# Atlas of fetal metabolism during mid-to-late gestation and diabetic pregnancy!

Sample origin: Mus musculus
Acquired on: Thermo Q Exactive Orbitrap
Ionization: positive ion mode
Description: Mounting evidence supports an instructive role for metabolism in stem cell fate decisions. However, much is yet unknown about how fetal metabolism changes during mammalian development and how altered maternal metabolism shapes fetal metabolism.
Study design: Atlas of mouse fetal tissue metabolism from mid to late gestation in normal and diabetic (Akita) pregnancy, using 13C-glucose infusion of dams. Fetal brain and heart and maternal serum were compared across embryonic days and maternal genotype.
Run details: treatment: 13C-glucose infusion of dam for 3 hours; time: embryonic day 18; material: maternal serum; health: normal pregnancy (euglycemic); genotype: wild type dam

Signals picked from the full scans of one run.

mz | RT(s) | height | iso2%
240.047 | 923 | 9.6e3 | -
434.865 | 923 | 6.7e3 | -
197.016 | 926 | 7.9e4 | -
198.000 | 926 | 4.2e4 | -
212.136 | 926 | 1.3e4 | -
284.196 | 926 | 1.2e4 | -
212.052 | 926 | 1.2e4 | -
221.016 | 926 | 1.2e4 | -
450.009 | 926 | 7.1e3 | -
552.833 | 926 | 5.0e3 | -
273.959 | 930 | 6.4e4 | -
212.062 | 930 | 3.3e4 | -
274.943 | 930 | 2.1e4 | -
223.979 | 930 | 7.9e3 | -
156.002 | 930 | 6.9e3 | -
390.876 | 930 | 6.6e3 | -
436.857 | 930 | 6.4e3 | -
235.977 | 930 | 6.0e3 | -
251.993 | 930 | 5.7e3 | -
572.824 | 930 | 5.3e3 | -
275.956 | 930 | 5.0e3 | -
286.200 | 930 | 4.0e3 | -
257.152 | 933 | 2.6e4 | -
236.072 | 933 | 1.9e4 | -
217.179 | 933 | 1.8e4 | -
199.979 | 933 | 7.5e3 | -
190.143 | 933 | 6.7e3 | -
264.158 | 933 | 5.7e3 | -
125.096 | 933 | 5.5e3 | -
149.059 | 933 | 5.4e3 | -
299.956 | 933 | 4.5e3 | -
374.902 | 937 | 4.5e4 | -
202.068 | 937 | 3.7e4 | -
235.080 | 937 | 2.8e4 | -
126.052 | 937 | 2.3e4 | -
212.173 | 937 | 1.8e4 | -
300.921 | 937 | 1.4e4 | -
476.850 | 937 | 9.3e3 | -
140.959 | 937 | 9.3e3 | -
538.837 | 937 | 8.8e3 | -
